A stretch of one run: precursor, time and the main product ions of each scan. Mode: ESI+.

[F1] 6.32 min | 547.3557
(311.281 6) (345.814 7) (371.255 15) (462.039 8) (463.013 12) (487.113 16) (488.148 8) (489.210 28) (490.179 10) (502.771 6) (503.576 7) (505.970 5) (507.027 5) (515.234 5) (529.128 30) (530.379 100) (538.367 11) (539.146 5)

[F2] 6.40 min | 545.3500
(266.950 11) (310.268 15) (395.425 7) (459.860 9) (462.999 3) (471.383 5) (484.884 5) (487.190 100) (500.076 7) (501.080 18) (527.282 14) (528.380 14)

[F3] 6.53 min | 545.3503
(184.081 96) (185.117 29) (224.027 4) (345.194 2) (359.351 7) (368.759 3) (371.196 3) (387.344 2) (460.908 2) (483.344 2) (484.815 3) (486.100 3) (500.945 3) (525.785 4) (526.411 9) (527.396 100)

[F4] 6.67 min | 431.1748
(159.099 2) (215.144 9) (241.159 10) (243.100 5) (271.179 24) (279.087 10) (319.018 14) (320.984 5) (334.126 3) (335.169 58) (353.264 5) (375.110 100)

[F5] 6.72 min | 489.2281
(210.088 7) (371.387 7) (375.214 5) (376.267 7) (377.313 15) (404.224 7) (407.112 9) (429.270 8) (430.310 5) (431.257 14) (432.340 40) (433.318 100) (434.108 5) (462.722 5) (471.169 14) (472.308 19) (480.703 10) (481.419 5)

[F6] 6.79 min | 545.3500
(104.107 32) (128.954 20) (162.844 5) (184.073 100) (185.077 18) (201.139 5) (214.991 6) (238.295 5) (267.929 5) (306.360 5) (317.790 5) (371.159 9) (454.956 5) (477.999 5) (482.146 6)

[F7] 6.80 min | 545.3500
(129.032 7) (183.958 27) (184.892 8) (429.502 5) (449.362 5) (460.054 15) (460.932 7) (463.049 12) (468.460 15) (485.142 86) (486.226 14) (487.235 26) (500.767 7) (503.180 10) (509.260 8) (526.301 8) (527.340 100) (528.409 8)

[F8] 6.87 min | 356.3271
(128.863 5) (128.953 30) (132.102 16) (144.928 6) (159.058 5) (180.978 11) (212.183 6) (229.734 5) (268.263 64) (285.290 28) (328.093 13) (329.136 18) (337.182 5) (339.336 100)

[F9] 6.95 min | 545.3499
(184.122 15) (387.165 26) (427.283 32) (459.245 22) (463.007 49) (464.104 20) (485.086 100) (486.036 33) (487.158 63) (488.099 17) (501.054 27) (513.298 16) (518.966 16) (527.182 85) (527.864 33) (528.555 24) (536.050 25) (537.272 24)

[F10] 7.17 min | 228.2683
(227.223 1) (228.106 10) (228.164 1) (228.183 1) (228.198 1) (228.233 39) (228.268 100)

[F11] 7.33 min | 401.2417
(114.980 3) (132.007 17) (132.991 3) (156.007 12) (173.033 100) (191.044 3) (343.189 11)

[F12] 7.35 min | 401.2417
(114.991 3) (131.951 8) (155.961 7) (172.967 100) (341.232 9) (342.242 3) (343.153 23) (383.292 3)

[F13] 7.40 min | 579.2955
(108.917 13) (115.028 11) (128.954 24) (132.902 10) (145.813 9) (188.861 10) (189.992 10) (213.053 28) (259.014 49) (331.131 44) (377.091 36) (387.192 46) (409.118 93) (433.154 53) (441.357 20) (465.181 100) (508.733 12) (512.702 12)

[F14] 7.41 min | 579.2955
(301.270 6) (409.117 7) (464.063 2) (465.220 100) (497.224 3) (519.366 2) (520.556 3) (521.228 9) (523.183 24) (561.429 2)

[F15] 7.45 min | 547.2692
(184.093 44) (185.049 7) (243.242 9) (270.283 5) (336.274 5) (371.199 5) (433.214 19) (465.315 11) (486.314 22) (487.236 76) (488.479 13) (489.121 17) (490.353 22) (507.009 5) (511.070 5) (528.355 63) (529.350 100) (530.383 40)

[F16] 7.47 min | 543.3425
(385.235 4) (405.300 6) (431.240 3) (436.871 3) (458.186 2) (461.206 10) (482.319 5) (483.097 7) (485.121 33) (487.123 100) (506.202 2) (525.411 10) (526.375 4)

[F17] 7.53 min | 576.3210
(349.204 5) (432.463 5) (433.102 99) (435.470 4) (459.792 2) (489.080 3) (491.166 5) (492.194 4) (495.111 2) (516.054 3) (517.459 11) (518.345 100) (519.293 3) (520.238 4) (540.363 2) (559.447 6)

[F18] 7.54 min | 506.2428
(284.298 3) (419.314 3) (421.199 2) (433.144 4) (446.307 6) (447.344 5) (448.184 2) (487.507 3) (488.376 11) (489.192 100) (498.195 2)

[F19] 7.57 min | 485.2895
(123.057 3) (133.070 100) (139.023 4) (147.028 9) (151.026 4) (153.059 3) (165.071 3) (169.038 16) (187.069 7) (243.156 3) (279.126 3) (285.182 3) (303.161 3) (315.096 3) (333.138 17) (335.138 8) (351.139 40) (467.274 5)

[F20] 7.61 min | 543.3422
(279.788 6) (318.261 5) (339.337 9) (357.236 3) (381.281 5) (402.723 3) (436.941 9) (458.373 4) (462.053 3) (482.219 4) (483.142 17) (485.367 26) (487.247 100) (496.689 3) (499.207 8) (508.696 4) (526.479 5) (534.978 18)

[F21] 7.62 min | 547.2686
(311.295 2) (464.112 2) (489.123 10) (490.336 11) (491.223 100) (528.288 12) (529.456 21) (530.461 13) (535.997 4) (537.864 2)

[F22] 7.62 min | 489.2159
(147.021 7) (321.029 38) (377.091 100) (433.154 24) (489.216 57)

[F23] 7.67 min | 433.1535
(159.083 3) (215.140 11) (223.058 9) (244.996 9) (271.215 7) (279.129 29) (321.050 30) (335.159 65) (377.082 100) (378.038 4)

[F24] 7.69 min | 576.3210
(265.311 5) (433.230 27) (491.116 13) (494.199 6) (495.187 9) (505.832 8) (510.505 5) (515.256 5) (516.283 5) (517.384 5) (518.310 100) (519.322 9) (520.334 25) (533.122 6) (540.394 5) (557.569 8) (558.495 9) (559.394 16)

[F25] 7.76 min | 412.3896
(105.068 11) (124.960 12) (128.953 100) (146.018 13) (171.003 14) (189.016 21) (201.959 14) (227.045 21) (244.931 15) (301.141 92) (327.080 17) (328.081 55) (370.128 40)

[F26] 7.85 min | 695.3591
(597.465 15) (613.222 10) (635.227 10) (635.959 6) (637.390 100) (638.237 9) (650.942 6) (656.540 10) (657.425 6) (658.651 12) (660.295 6) (676.033 10) (677.434 12) (678.523 10) (679.471 7) (686.670 50) (687.695 7) (695.366 27)

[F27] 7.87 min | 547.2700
(183.912 5) (311.290 9) (465.137 10) (471.015 6) (483.915 8) (486.297 7) (487.384 11) (488.430 5) (489.177 24) (491.285 5) (501.247 6) (503.326 6) (505.161 5) (512.506 5) (529.552 74) (530.369 100) (538.294 13) (538.927 12)

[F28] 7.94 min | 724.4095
(184.172 7) (417.164 5) (574.490 4) (587.588 5) (636.864 23) (637.468 100) (638.192 5) (659.503 4) (663.594 9) (664.424 9) (665.562 6) (666.365 4) (674.631 9) (675.621 8) (696.452 7) (706.407 10) (707.544 25) (716.691 6)

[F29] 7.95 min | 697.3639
(599.649 2) (637.271 54) (638.367 39) (659.341 100) (660.267 27) (667.525 6) (676.557 3) (688.406 12)

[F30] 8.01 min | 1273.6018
(160.918 7) (161.828 6) (169.805 6) (232.083 6) (301.674 6) (305.122 7) (393.088 8) (500.739 7) (504.828 7) (525.182 14) (580.686 7) (581.243 100) (637.306 37) (667.052 6) (735.886 6) (784.323 7) (934.196 7)

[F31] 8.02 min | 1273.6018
(469.175 3) (525.209 17) (581.235 41) (637.326 100)

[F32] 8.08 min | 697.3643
(311.293 11) (508.542 6) (599.611 44) (607.515 15) (611.972 6) (613.104 10) (615.243 21) (633.134 7) (637.183 87) (638.412 42) (639.289 8) (653.266 6) (659.308 100) (660.482 20) (661.366 6) (679.848 29) (680.663 10) (688.861 9)

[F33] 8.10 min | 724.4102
(371.194 21) (560.923 20) (637.521 100) (638.808 65) (640.334 33) (643.188 46) (664.316 77) (665.529 19) (666.603 61) (667.381 23) (674.959 34) (675.564 21) (680.361 20) (681.246 24) (690.388 50) (692.398 46) (706.328 44) (707.413 88)

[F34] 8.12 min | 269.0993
(109.144 6) (128.971 4) (154.100 3) (155.190 7) (172.798 4) (183.172 4) (187.006 3) (191.083 11) (209.237 12) (210.257 25) (211.093 11) (213.061 16) (215.194 6) (223.212 5) (233.263 18) (237.196 7) (251.159 100) (252.191 16)

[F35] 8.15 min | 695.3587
(184.096 6) (438.105 5) (528.584 4) (569.247 6) (579.085 4) (597.466 6) (603.426 4) (610.315 100) (613.333 7) (628.239 4) (635.125 10) (636.277 4) (637.283 8) (653.599 5) (659.578 4) (664.574 5) (676.358 4) (678.499 11)

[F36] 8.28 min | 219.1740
(81.056 8) (91.006 4) (95.052 14) (137.037 12) (149.146 42) (159.965 8) (163.149 55) (172.199 5) (173.153 17) (174.926 13) (176.196 5) (178.148 4) (196.835 10) (201.155 16) (203.212 100)

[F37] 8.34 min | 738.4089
(191.143 4) (213.125 15) (548.273 61) (738.408 100)

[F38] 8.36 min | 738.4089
(548.238 100) (549.302 25)

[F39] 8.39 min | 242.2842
(127.105 60) (183.048 100) (183.929 67)

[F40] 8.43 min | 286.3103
(71.096 32) (128.922 14) (155.126 7) (177.085 16) (184.979 3) (201.116 4) (204.951 12) (226.144 18) (226.983 5) (229.075 3) (230.096 2) (240.175 4) (242.904 7) (244.137 12) (258.242 6) (268.250 100) (269.230 36) (270.109 6)

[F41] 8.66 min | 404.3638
(283.263 32) (284.267 80) (285.270 100) (404.364 69)

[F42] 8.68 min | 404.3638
(283.230 24) (284.241 55) (285.244 100) (286.335 3)

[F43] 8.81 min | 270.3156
(123.122 39) (184.176 53) (228.291 81) (234.261 100) (238.289 45)

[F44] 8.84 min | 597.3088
(337.328 5) (366.927 5) (387.268 5) (419.119 6) (438.184 7) (455.156 100) (477.898 7) (509.195 5) (512.099 10) (515.012 28) (523.118 5) (535.049 7) (537.099 22) (539.136 24) (540.385 11) (541.180 12) (578.833 19) (579.681 7)

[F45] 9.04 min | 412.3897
(295.299 3) (301.197 6) (311.280 100) (312.338 2) (327.049 5) (341.338 4) (353.120 16) (354.220 9) (355.288 2) (371.085 9) (394.318 6) (395.385 18)

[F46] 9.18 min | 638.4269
(165.031 15) (166.035 3) (229.098 2) (240.087 2) (241.063 5) (297.125 7) (298.128 8) (337.023 2) (353.188 55) (354.191 73) (393.086 3) (394.089 3) (525.222 9) (526.162 7) (526.228 19) (581.285 14) (582.216 15) (582.289 100)

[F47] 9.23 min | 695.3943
(353.188 16) (417.190 9) (525.215 3) (581.279 32) (613.410 10) (637.341 100) (695.394 15)

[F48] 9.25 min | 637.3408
(165.031 3) (241.063 2) (297.125 3) (353.188 41) (525.220 10) (581.282 59) (637.342 100)

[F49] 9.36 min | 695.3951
(104.876 3) (128.954 5) (150.134 3) (257.126 3) (343.770 3) (353.188 17) (422.800 3) (444.884 3) (497.137 3) (581.281 26) (588.747 3) (632.855 3) (637.341 100) (638.238 3) (671.922 3) (695.392 13)

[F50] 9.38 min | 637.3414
(165.031 15) (229.098 2) (241.062 8) (297.125 13) (337.024 5) (353.188 100) (393.087 14) (469.114 3) (525.170 25) (525.236 12) (526.288 2) (581.223 55) (581.297 59) (637.346 99)

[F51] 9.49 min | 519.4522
(433.952 29) (434.903 17) (437.055 60) (437.983 23) (444.009 18) (450.988 24) (459.243 100) (459.952 17) (461.194 59) (463.267 29) (464.373 33) (477.162 76) (491.092 17) (501.342 56) (502.336 33) (503.208 21) (510.476 36) (514.029 22)

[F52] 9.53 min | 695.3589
(96.988 6) (128.954 7) (189.243 6) (203.075 7) (325.272 7) (428.791 7) (460.258 100) (461.261 48) (502.261 8) (504.285 20) (573.282 7) (656.948 7)

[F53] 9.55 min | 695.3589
(460.258 100) (461.282 35) (502.210 47) (503.303 25) (504.321 86) (505.314 28) (597.453 36) (609.985 37) (610.741 23) (611.351 15) (613.254 71) (621.464 13) (635.191 53) (637.291 45) (651.038 19) (676.322 15) (677.314 28) (678.346 24)

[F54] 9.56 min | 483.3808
(277.023 4) (312.389 4) (342.325 13) (398.208 4) (399.089 6) (401.159 5) (422.377 5) (423.266 4) (424.214 9) (425.306 15) (465.408 100) (466.437 8)

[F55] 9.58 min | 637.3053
(336.983 31) (363.150 7) (393.049 100) (413.035 14) (449.136 9) (469.105 27) (525.149 33) (581.200 100)

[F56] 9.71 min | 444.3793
(173.044 14) (175.008 9) (217.162 6) (279.839 14) (285.304 24) (286.338 10) (328.300 8) (330.025 7) (341.031 8) (347.431 10) (360.375 11) (362.931 12) (376.405 15) (387.079 24) (398.290 22) (408.353 9) (426.239 100) (427.263 35)

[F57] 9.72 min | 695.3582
(307.889 21) (592.236 26) (597.347 79) (610.179 90) (611.043 44) (613.234 100) (614.188 29) (621.247 31) (624.089 23) (635.248 54) (636.403 39) (637.441 43) (651.163 52) (651.931 22) (665.295 22) (676.218 23) (677.557 76) (678.575 30)

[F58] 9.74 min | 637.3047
(337.023 5) (393.059 12) (469.195 2) (525.173 7) (555.145 2) (581.246 100)

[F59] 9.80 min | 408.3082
(94.026 8) (108.041 4) (128.954 4) (136.073 6) (150.089 12) (164.104 13) (178.121 14) (192.136 6) (206.151 13) (221.175 13) (248.162 34) (249.165 25) (250.178 100) (266.173 64) (267.176 53) (268.179 17) (390.297 12) (408.306 27)

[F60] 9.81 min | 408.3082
(206.149 2) (220.155 15) (221.148 89) (222.150 19) (248.149 10) (249.138 31) (250.144 100) (266.136 75) (267.172 6) (294.135 5) (334.336 6) (362.281 64) (390.335 4) (406.296 20)

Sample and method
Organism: Homo sapiens
MS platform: LTQ Orbitrap Velos
Strain: Huh7 cell line
Time: 48 h post infection
Material: cultured cells (lipid extract)
Method: positive ion mode lipidomics, LC-MS/MS
Treatment: Zika virus infection
Title: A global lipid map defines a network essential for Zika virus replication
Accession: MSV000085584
